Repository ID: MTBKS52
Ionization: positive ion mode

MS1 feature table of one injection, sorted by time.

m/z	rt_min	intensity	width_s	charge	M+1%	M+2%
158.965	12.94	3.0e1	4	-	-	-
111.985	12.94	7.3e0	3	-	-	-
509.257	12.95	3.7e1	10	-	-	-
169.986	12.96	7.1e0	4	-	-	-
531.230	12.97	2.1e1	8	-	-	-
100.021	12.97	1.4e1	7	-	-	-
110.025	12.98	2.6e1	5	-	-	-
144.982	12.98	9.1e0	6	-	-	-
143.966	12.99	4.3e1	3	-	-	-
509.270	12.99	3.4e1	5	-	-	-
128.952	12.99	1.0e1	4	-	-	-
145.959	13.00	2.5e1	5	-	-	-
158.007	13.00	2.1e1	6	-	-	-
142.995	13.00	1.2e1	5	-	-	-
184.986	13.01	5.5e1	9	-	-	-
340.348	13.01	1.6e1	7	-	-	-
149.032	13.01	9.9e0	7	-	-	-
659.314	13.01	8.2e0	4	-	-	-
223.987	13.01	2.0e1	12	-	-	-
895.456	13.01	1.1e1	6	-	-	-
100.961	13.01	8.5e0	10	-	-	-
114.020	13.01	6.1e0	6	-	-	-
140.996	13.02	2.9e1	5	-	-	-
241.877	13.05	2.4e1	13	-	-	-
130.015	13.06	1.2e1	8	-	-	-
465.685	13.06	8.1e0	4	-	-	-
101.017	13.06	8.1e0	4	-	-	-
128.954	13.07	1.1e1	4	-	-	-
545.348	13.08	1.1e1	10	-	-	-
890.464	13.08	1.0e1	7	-	-	-
155.968	13.08	6.1e0	6	-	-	-
113.019	13.10	2.8e1	26	-	-	-
100.016	13.11	1.8e1	12	-	-	-
149.026	13.11	7.8e0	4	-	-	-
143.964	13.12	4.7e1	18	-	-	-
154.974	13.12	1.7e1	8	-	-	-
595.349	13.12	7.1e0	5	-	-	-
711.447	13.12	6.1e0	4	-	-	-
113.969	13.13	2.5e1	25	-	-	-
158.005	13.13	1.4e1	5	-	-	-
128.958	13.13	1.1e1	12	-	-	-
130.973	13.13	1.0e1	4	-	-	-
895.389	13.13	8.1e0	4	-	-	-
110.023	13.15	2.7e1	10	-	-	-
101.016	13.15	9.1e0	4	-	-	-
149.950	13.15	7.1e0	3	-	-	-
184.982	13.16	5.4e1	2	-	-	-
353.256	13.17	2.3e1	7	-	-	-
101.076	13.17	2.0e1	6	-	-	-
156.993	13.17	1.1e1	5	-	-	-
178.995	13.17	1.2e1	4	-	-	-
158.964	13.18	3.2e1	10	-	-	-
145.956	13.18	2.0e1	8	-	-	-
115.969	13.19	2.9e1	5	-	-	-
243.879	13.19	2.7e1	9	-	-	-
338.267	13.22	1.7e1	4	-	-	-
130.970	13.23	8.1e0	3	-	-	-
101.017	13.23	6.1e0	3	-	-	-
147.960	13.24	6.1e0	4	-	-	-
165.990	13.25	2.1e1	3	-	-	-
458.212	13.25	9.1e0	4	-	-	-
141.987	13.28	3.3e1	7	-	-	-
128.951	13.28	1.3e1	5	-	-	-
493.151	13.28	9.1e0	6	-	-	-
435.227	13.29	2.9e1	3	-	-	-
110.023	13.29	2.7e1	30	-	-	-
115.972	13.29	2.1e1	3	-	-	-
263.234	13.29	1.3e1	3	-	-	-
182.967	13.30	3.2e1	4	-	-	-
145.959	13.30	2.6e1	9	-	-	-
141.960	13.30	2.5e1	5	-	-	-
165.985	13.32	1.6e1	3	-	-	-
338.260	13.32	1.5e1	3	-	-	-
263.230	13.32	8.1e0	6	-	-	-
140.996	13.33	3.7e1	4	-	-	-
100.021	13.33	1.3e1	9	-	-	-
137.964	13.33	1.2e1	8	-	-	-
130.974	13.33	1.2e1	6	-	-	-
256.926	13.33	1.0e1	4	-	-	-
158.962	13.34	1.7e1	4	-	-	-
417.220	13.36	2.6e1	4	-	-	-
165.993	13.36	2.0e1	6	-	-	-
245.876	13.36	1.8e1	4	-	-	-
102.039	13.37	7.8e0	6	-	-	-
141.966	13.39	3.3e1	4	-	-	-
115.969	13.39	2.9e1	22	-	-	-
117.965	13.39	1.3e1	7	-	-	-
143.963	13.39	5.2e1	12	-	-	-
101.019	13.40	1.0e1	4	-	-	-
313.894	13.40	9.1e0	7	-	-	-
182.962	13.41	2.8e1	4	-	-	-
140.962	13.41	9.1e0	6	-	-	-
141.990	13.42	2.7e1	3	-	-	-
125.974	13.42	1.3e1	7	-	-	-
184.987	13.43	5.7e1	20	-	-	-
113.022	13.43	3.1e1	7	-	-	-
113.971	13.43	1.7e1	4	-	-	-
282.907	13.43	7.1e0	4	-	-	-
101.077	13.44	2.2e1	13	-	-	-
256.914	13.44	1.1e1	4	-	-	-
